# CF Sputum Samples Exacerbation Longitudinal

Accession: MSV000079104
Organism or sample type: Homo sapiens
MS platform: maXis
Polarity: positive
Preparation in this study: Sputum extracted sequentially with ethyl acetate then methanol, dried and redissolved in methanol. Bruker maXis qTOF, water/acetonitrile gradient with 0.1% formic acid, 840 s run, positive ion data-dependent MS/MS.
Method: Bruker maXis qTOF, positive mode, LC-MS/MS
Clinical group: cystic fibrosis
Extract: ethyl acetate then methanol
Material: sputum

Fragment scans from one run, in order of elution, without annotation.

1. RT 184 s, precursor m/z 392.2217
mz,intensity
136.0770,100
129.1020,64
229.1569,57
149.0267,56
124.0863,42
119.0484,41
120.0843,37
166.0872,35
201.1360,28
195.0794,27
209.1072,26
230.1550,25
167.0881,23
294.9067,22

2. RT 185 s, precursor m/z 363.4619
mz,intensity
120.0825,100
338.9157,67
129.1066,65
136.0767,61
121.0852,61
167.0850,55
278.1508,51
339.3678,46
183.1498,45
186.0919,44
157.0677,43
195.1145,43
217.0572,43
264.0677,43

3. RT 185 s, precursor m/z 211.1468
mz,intensity
142.9829,100
133.9794,99
124.9768,92
134.9443,79
97.9617,64
158.9703,63
176.9846,54
116.9945,40
141.9619,38
152.9514,38
140.9617,36
113.9683,35
177.9885,35
172.9717,35

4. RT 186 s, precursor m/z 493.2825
mz,intensity
156.0793,100
115.0886,51
166.0858,48
110.0735,41
120.0813,41
171.1178,31
306.1499,30
172.1116,28
130.0852,27
240.1405,25
132.0813,25
197.1044,24
239.1184,23
129.1034,23

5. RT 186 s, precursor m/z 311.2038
mz,intensity
129.1046,100
120.0829,88
276.9103,75
147.0455,72
130.0648,69
157.1391,68
182.0875,65
238.1592,64
136.0762,62
294.9205,62
263.8901,58
183.1489,57
235.1222,56
217.0953,55

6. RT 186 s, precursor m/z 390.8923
mz,intensity
102.0549,100
229.1570,98
149.0221,71
273.1845,69
128.1058,65
120.0830,63
167.0348,57
129.1046,56
130.0659,50
383.1744,49
110.0737,47
233.1325,43
189.0909,42
324.2014,42

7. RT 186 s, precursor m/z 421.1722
mz,intensity
421.1694,100
305.1197,98
221.1295,71
363.6596,71
306.0861,64
372.1397,61
184.0721,53
110.0758,50
278.1556,50
354.6540,48
102.0571,48
155.0827,48
299.1328,48
199.1809,47

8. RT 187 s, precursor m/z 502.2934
mz,intensity
201.0897,100
143.1185,79
129.1046,62
120.0796,61
171.1156,57
136.0771,48
215.1405,44
102.0549,43
185.1321,38
130.1079,38
132.0995,37
243.1332,36
333.1383,36
387.1897,33

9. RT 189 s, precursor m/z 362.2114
mz,intensity
120.0828,100
215.1408,32
129.1020,20
110.0722,18
226.1260,17
302.8910,17
240.8974,16
158.0660,15
213.0995,14
185.9888,13
193.0655,13
112.0452,13
142.1042,13
222.1305,12

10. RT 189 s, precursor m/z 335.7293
mz,intensity
129.1037,100
120.0825,84
312.9176,59
104.0571,46
294.9044,44
276.9007,36
197.9390,32
313.1422,30
266.3074,30
324.1764,29
182.0096,29
220.0819,29
165.1496,28
186.0648,28

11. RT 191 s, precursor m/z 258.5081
mz,intensity
120.0816,100
218.9362,46
236.9472,43
115.9721,41
234.9446,39
253.1700,39
134.9904,29
200.9283,29
143.1048,27
124.9725,25
160.9898,25
174.1394,24
182.9263,24
230.9324,24

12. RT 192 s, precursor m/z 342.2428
mz,intensity
229.1588,100
129.1042,73
257.1669,63
159.0910,58
297.9034,52
228.9350,46
300.0709,46
210.0686,45
240.0414,45
136.9421,44
209.0531,44
107.0566,43
120.0827,43
251.9152,43
